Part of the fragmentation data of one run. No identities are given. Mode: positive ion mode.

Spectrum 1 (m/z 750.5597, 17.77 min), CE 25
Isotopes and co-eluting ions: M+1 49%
- large (over 25%): 88.1127
- small (up to 25%): 97.4828, 100.4474, 536.0108, 734.2842

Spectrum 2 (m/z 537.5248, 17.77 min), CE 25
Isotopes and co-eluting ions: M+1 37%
- large (over 25%): 85.1019, 537.5201
- small (up to 25%): 109.1016, 209.7559, 330.0753

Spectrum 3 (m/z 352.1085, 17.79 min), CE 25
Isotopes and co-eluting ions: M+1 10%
- large (over 25%): 97.4814, 102.1282
- small (up to 25%): 77.7524, 84.2305, 122.4112, 213.0000

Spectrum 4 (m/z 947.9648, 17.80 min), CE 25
- large (over 25%): 947.9628
- small (up to 25%): 230.0745, 369.0298, 638.5778, 810.0544

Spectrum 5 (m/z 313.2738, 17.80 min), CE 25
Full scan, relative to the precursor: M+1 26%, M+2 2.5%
- large (over 25%): 81.0705, 83.0860, 95.0860, 97.1017, 109.1013, 271.2264, 313.2728
- small (up to 25%): 85.1016, 165.1277, 207.0317, 287.3180, 294.0122

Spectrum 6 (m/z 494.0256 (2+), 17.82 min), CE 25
- large (over 25%): 97.4801, 282.3156, 327.3735, 472.5058, 473.0037, 660.6772, 705.7344
- small (up to 25%): 77.6515, 92.7156, 97.4869, 97.8580, 110.2309, 115.2150, 134.3845, 134.8766, 141.1024, 184.1448, 268.1064, 282.3444, 283.3191, 331.8505, 337.8490, 353.3721, 456.9838, 457.4848, 485.5125, 494.0225, 527.8900, 565.6378, 662.6862, 687.7218, 706.7374, 927.2034

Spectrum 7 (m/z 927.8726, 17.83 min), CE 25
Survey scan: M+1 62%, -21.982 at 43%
- large (over 25%): 927.8716
- small (up to 25%): 103.0965, 112.9445, 120.1478, 238.8839, 283.6961, 372.8283, 648.7160, 658.2609

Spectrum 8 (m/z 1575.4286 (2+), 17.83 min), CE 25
- large (over 25%): 91.0580, 167.0560, 225.0424, 239.0952, 285.0091, 299.0620, 355.0709, 356.0722, 357.0667, 359.0280, 429.0894
- small (up to 25%): 96.1190, 97.4818, 149.0448, 221.0831, 223.0636, 226.0433, 227.0408, 240.0951, 241.0921, 286.0100, 295.1028, 300.0623, 301.0606, 313.1154, 360.0266, 361.0244, 415.0304, 430.0920, 431.0855, 431.5301, 440.8044, 642.9995, 1013.4213, 1263.3334, 2200.4238

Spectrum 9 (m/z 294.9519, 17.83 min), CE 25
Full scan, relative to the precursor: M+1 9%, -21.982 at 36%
- large (over 25%): 277.2162, 294.9517
- small (up to 25%): 90.9773, 160.1834, 277.1882

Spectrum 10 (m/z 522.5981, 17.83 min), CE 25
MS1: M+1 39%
- large (over 25%): 522.5980
- small (up to 25%): 114.0514, 184.0739, 267.9602, 301.2372

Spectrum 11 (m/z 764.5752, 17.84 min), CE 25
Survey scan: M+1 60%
- large (over 25%): 102.1283

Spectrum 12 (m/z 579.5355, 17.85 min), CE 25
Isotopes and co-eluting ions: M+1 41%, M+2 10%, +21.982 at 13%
- large (over 25%): 85.1018, 95.0861, 109.1013, 579.5327
- small (up to 25%): 81.0706, 83.0864, 94.9273, 97.1017, 118.9983, 123.1174, 204.8268, 229.8139, 239.2382

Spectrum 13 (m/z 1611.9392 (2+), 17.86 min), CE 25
- large (over 25%): 91.0582, 167.0558, 225.0431, 239.0950, 285.0092, 299.0618, 355.0699, 356.0704, 359.0285, 429.0890
- small (up to 25%): 97.4812, 100.8967, 107.0498, 149.0453, 155.7921, 221.0847, 223.0632, 226.0429, 240.0957, 241.0929, 281.0521, 286.0085, 295.1031, 300.0627, 301.0597, 357.0681, 360.0282, 361.0243, 369.1200, 371.1004, 382.3697, 415.0370, 430.0896, 431.0900, 580.3611, 580.4400

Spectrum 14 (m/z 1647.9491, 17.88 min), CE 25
- large (over 25%): 91.0580, 167.0555, 225.0431, 239.0950, 285.0099, 299.0618, 355.0701, 359.0286
- small (up to 25%): 97.4823, 149.0452, 221.0843, 223.0636, 226.0429, 227.0216, 240.0956, 241.0921, 281.0511, 283.0287, 286.0092, 295.1028, 300.0625, 301.0589, 313.1138, 341.0182, 344.9761, 356.0705, 357.0669, 360.0306, 361.0304, 369.1219, 371.1007, 373.0796, 415.0377, 418.9945, 429.0890, 430.0884

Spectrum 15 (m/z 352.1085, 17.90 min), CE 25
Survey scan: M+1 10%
- large (over 25%): 102.1283
- small (up to 25%): 97.4808, 97.4867, 109.5066, 117.4643, 129.1899, 318.6328

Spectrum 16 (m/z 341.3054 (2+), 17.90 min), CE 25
- large (over 25%): 80.9286, 89.0461, 95.0859, 97.1019, 97.4800, 153.1486, 204.0502, 230.7312, 269.7485, 299.2570, 341.3064, 359.0233, 373.3494, 406.6690, 417.2596, 649.1964

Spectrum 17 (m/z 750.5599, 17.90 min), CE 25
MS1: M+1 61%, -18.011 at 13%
- large (over 25%): 88.1127
- small (up to 25%): 75.0921, 135.9529, 140.1821, 254.9846, 267.0375, 372.6852

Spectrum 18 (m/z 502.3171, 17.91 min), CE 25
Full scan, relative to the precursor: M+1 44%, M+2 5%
- large (over 25%): 88.1129, 97.4798
- small (up to 25%): 89.4815, 118.5353, 427.1398

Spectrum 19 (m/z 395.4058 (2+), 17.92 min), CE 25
- large (over 25%): 386.8912, 387.3943, 395.4048
- small (up to 25%): 81.7429, 97.4798, 337.8495, 414.2218, 580.3674, 580.4586

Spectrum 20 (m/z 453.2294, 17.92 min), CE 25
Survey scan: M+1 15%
- large (over 25%): 102.1282

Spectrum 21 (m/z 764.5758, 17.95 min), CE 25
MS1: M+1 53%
- large (over 25%): 102.1283

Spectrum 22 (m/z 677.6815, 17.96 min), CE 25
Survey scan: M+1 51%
- large (over 25%): 85.1019, 677.6796
- small (up to 25%): 81.0708, 83.0859, 95.0861, 97.1017, 99.1173, 109.1021, 113.1329, 127.1484, 128.0205, 155.1799, 216.1006, 519.3000, 540.7992

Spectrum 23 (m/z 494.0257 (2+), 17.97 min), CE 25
- large (over 25%): 282.3157, 327.3734, 472.5050, 473.0057, 660.6743, 705.7359
- small (up to 25%): 97.4826, 106.7149, 140.6654, 141.1026, 148.1685, 164.5853, 184.1452, 210.6267, 258.1239, 267.6173, 268.3051, 283.3192, 353.3712, 386.4465, 522.5989, 565.6387, 706.7336, 950.3588

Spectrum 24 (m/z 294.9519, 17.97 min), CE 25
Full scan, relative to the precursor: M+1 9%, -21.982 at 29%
- large (over 25%): 277.2168, 294.9521
- small (up to 25%): 84.0359, 84.0980, 213.0440

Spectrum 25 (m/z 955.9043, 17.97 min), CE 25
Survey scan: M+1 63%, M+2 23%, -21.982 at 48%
- large (over 25%): 955.9034
- small (up to 25%): 85.1015, 98.1015, 514.6629, 528.1649, 650.9406, 669.3567, 785.7074, 812.1364, 856.2580, 875.7680, 907.6140, 928.6612

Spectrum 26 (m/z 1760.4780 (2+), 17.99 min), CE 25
- large (over 25%): 91.0582, 167.0554, 225.0431, 239.0949, 299.0618, 300.0638, 355.0707, 356.0706, 359.0304, 429.0875
- small (up to 25%): 83.7161, 86.9366, 97.4781, 97.4841, 149.0448, 173.9848, 196.0658, 221.0843, 223.0635, 226.0418, 240.0959, 241.0923, 250.3963, 285.0097, 295.1036, 301.0609, 334.6967, 357.0689, 360.0267, 361.0265, 415.0405, 430.0872, 431.0893, 1015.2822, 1443.2185, 2037.2523

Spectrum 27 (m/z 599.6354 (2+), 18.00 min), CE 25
- large (over 25%): 599.6351
- small (up to 25%): 75.7107, 76.1064, 87.3027, 97.4094, 97.4804, 161.3634, 167.3238, 338.8403, 482.2083, 522.5989, 548.6113

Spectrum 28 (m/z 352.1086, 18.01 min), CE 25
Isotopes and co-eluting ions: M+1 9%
- large (over 25%): 102.1283
- small (up to 25%): 75.4364, 80.8339, 97.4795, 97.4855, 115.8324, 117.1621, 133.3937, 181.1511

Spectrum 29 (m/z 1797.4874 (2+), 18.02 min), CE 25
- large (over 25%): 91.0580, 97.4817, 167.0552, 225.0428, 239.0950, 299.0613, 300.0629, 355.0697, 359.0294, 429.0861
- small (up to 25%): 95.3122, 149.0443, 154.8404, 221.0844, 240.0969, 285.0105, 295.1037, 297.1031, 301.0595, 355.9294, 356.0719, 357.0674, 360.0300, 365.9162, 369.1236, 430.0913, 431.0857, 751.7060, 1034.1980, 1454.3462, 2200.2520, 2541.7380, 2638.0784

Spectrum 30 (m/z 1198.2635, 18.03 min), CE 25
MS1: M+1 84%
- large (over 25%): 548.6134, 1180.2512
- small (up to 25%): 266.9178, 548.5294, 580.4335, 585.9320, 915.3246, 1198.2596

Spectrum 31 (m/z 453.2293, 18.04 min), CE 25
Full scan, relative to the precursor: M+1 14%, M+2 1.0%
- large (over 25%): 102.1282
- small (up to 25%): 75.7214, 80.8273, 97.4829, 129.2949, 250.7634

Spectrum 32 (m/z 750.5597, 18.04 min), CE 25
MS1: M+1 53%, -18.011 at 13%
- large (over 25%): 88.1128
- small (up to 25%): 85.1934, 97.4821, 106.6412, 124.8635, 217.3874

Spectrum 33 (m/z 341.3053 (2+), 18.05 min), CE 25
- large (over 25%): 83.0864, 88.1183, 95.0859, 97.4795, 97.4846, 190.5155, 235.9197, 237.6733, 299.2565, 341.3044, 427.6681, 540.4546

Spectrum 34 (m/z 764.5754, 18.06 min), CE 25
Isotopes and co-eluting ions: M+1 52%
- large (over 25%): 102.1282

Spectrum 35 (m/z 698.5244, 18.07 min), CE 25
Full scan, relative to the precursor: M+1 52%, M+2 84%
- large (over 25%): 698.5240
- small (up to 25%): 102.9689, 190.1910, 199.7697, 683.4191

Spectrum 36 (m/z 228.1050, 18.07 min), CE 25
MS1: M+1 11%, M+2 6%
- large (over 25%): 228.1050
- small (up to 25%): 81.0703, 83.0857, 95.0859, 101.9756, 106.0654, 109.1015, 118.0707, 123.1179, 175.1483, 186.0565, 198.2502

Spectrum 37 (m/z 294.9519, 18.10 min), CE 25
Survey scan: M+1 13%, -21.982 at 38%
- large (over 25%): 277.2149, 294.9526
- small (up to 25%): 109.9165

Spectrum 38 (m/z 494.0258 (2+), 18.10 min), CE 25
- large (over 25%): 97.4827, 282.3155, 327.3721, 472.5057, 473.0056, 565.6407, 660.6723, 705.7282
- small (up to 25%): 75.1013, 85.6356, 103.4748, 130.7796, 229.9617, 353.3713, 446.2079

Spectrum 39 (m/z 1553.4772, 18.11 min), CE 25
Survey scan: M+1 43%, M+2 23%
- large (over 25%): 90.3932, 97.4843, 123.5056, 138.2469, 145.0964, 183.2628, 580.4038, 1011.5191, 1515.6476, 1531.8278

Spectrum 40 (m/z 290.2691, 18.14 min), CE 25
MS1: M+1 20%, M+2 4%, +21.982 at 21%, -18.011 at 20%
- large (over 25%): 290.2677
- small (up to 25%): 102.0120, 242.2481

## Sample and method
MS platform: Thermo Q Exactive Orbitrap
Method: positive ion mode
Run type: pooled QC
Sample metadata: chromatography: Reversed phase; ACQUITY UPLC CSH C18 (150 x 2.1mm,1.7um); material: Renal cancer cells (RCC4)
Dataset: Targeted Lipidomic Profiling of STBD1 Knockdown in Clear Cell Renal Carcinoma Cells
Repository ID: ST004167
